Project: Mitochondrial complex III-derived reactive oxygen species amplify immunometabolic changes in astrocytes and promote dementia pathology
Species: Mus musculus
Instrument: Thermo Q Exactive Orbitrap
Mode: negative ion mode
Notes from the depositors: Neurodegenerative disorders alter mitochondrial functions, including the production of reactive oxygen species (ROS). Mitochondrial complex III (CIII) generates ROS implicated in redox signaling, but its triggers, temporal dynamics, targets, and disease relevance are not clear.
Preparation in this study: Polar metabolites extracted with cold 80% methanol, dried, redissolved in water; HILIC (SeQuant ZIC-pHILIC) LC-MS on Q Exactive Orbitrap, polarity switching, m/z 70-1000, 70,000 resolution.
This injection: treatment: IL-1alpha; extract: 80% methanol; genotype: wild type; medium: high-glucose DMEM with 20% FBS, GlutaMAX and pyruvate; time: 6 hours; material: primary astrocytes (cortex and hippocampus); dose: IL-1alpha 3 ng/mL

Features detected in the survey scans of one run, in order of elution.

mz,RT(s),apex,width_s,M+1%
312.891,1027,4.5e4,33,-
402.903,1027,3.7e4,64,-
292.958,1029,6.0e4,69,-
418.877,1029,3.8e4,68,-
272.894,1030,4.7e4,64,-
135.031,1030,4.6e4,59,-
320.901,1030,2.8e4,59,-
139.040,1030,2.6e4,105,-
238.981,1031,2.5e5,103,-
196.903,1032,1.6e5,55,-
137.003,1032,1.6e5,156,-
256.991,1032,9.1e4,151,-
380.922,1032,5.2e4,61,-
197.895,1032,5.0e4,59,-
184.938,1032,3.3e4,38,-
100.986,1032,3.3e4,178,-
280.909,1032,3.0e4,72,-
202.026,1034,3.0e5,284,-
135.945,1034,1.1e5,61,-
194.915,1034,3.1e4,48,-
414.851,1035,4.2e4,63,-
260.963,1036,2.0e5,69,13
430.873,1036,4.5e4,61,-
380.934,1036,3.2e4,36,-
320.913,1036,2.9e4,65,-
330.913,1036,2.5e4,67,-
158.950,1036,2.2e4,48,-
522.103,1038,6.2e4,16,-
312.903,1038,4.7e4,77,-
180.017,1038,3.5e4,183,-
336.898,1038,3.0e4,63,-
214.981,1039,5.9e4,115,-
394.906,1039,4.0e4,65,-
220.971,1039,2.9e4,100,-
494.866,1039,2.9e4,51,-
203.029,1040,6.3e4,271,-
350.860,1042,6.9e4,54,-
286.912,1042,2.8e4,38,-
120.035,1043,2.4e4,185,-
143.991,1044,3.4e4,41,-
172.970,1044,2.6e4,108,-
106.041,1044,2.2e4,60,-
250.948,1046,7.0e4,72,-
116.972,1046,6.2e4,102,-
222.028,1046,6.0e4,170,-
181.947,1046,3.4e4,74,-
262.961,1046,3.2e4,68,-
329.924,1046,2.9e4,64,-
376.896,1046,2.3e4,59,-
169.087,1046,2.3e4,111,-
320.984,1047,6.2e4,70,-
127.001,1047,5.2e4,103,-
112.937,1048,1.5e5,15,-
282.957,1050,9.6e4,61,-
196.976,1050,4.7e4,13,-
256.950,1050,3.5e4,73,-
440.859,1050,2.5e4,37,-
343.037,1051,5.5e4,65,-
402.975,1051,3.5e4,67,-
447.034,1051,2.9e4,59,-
434.928,1051,2.4e4,38,-
232.979,1052,9.0e4,92,-
236.992,1052,8.8e4,174,-
320.971,1052,4.6e4,69,-
284.030,1052,4.5e4,69,-
388.891,1052,3.2e4,46,-
200.955,1052,2.8e4,64,-
278.933,1052,2.7e4,68,-
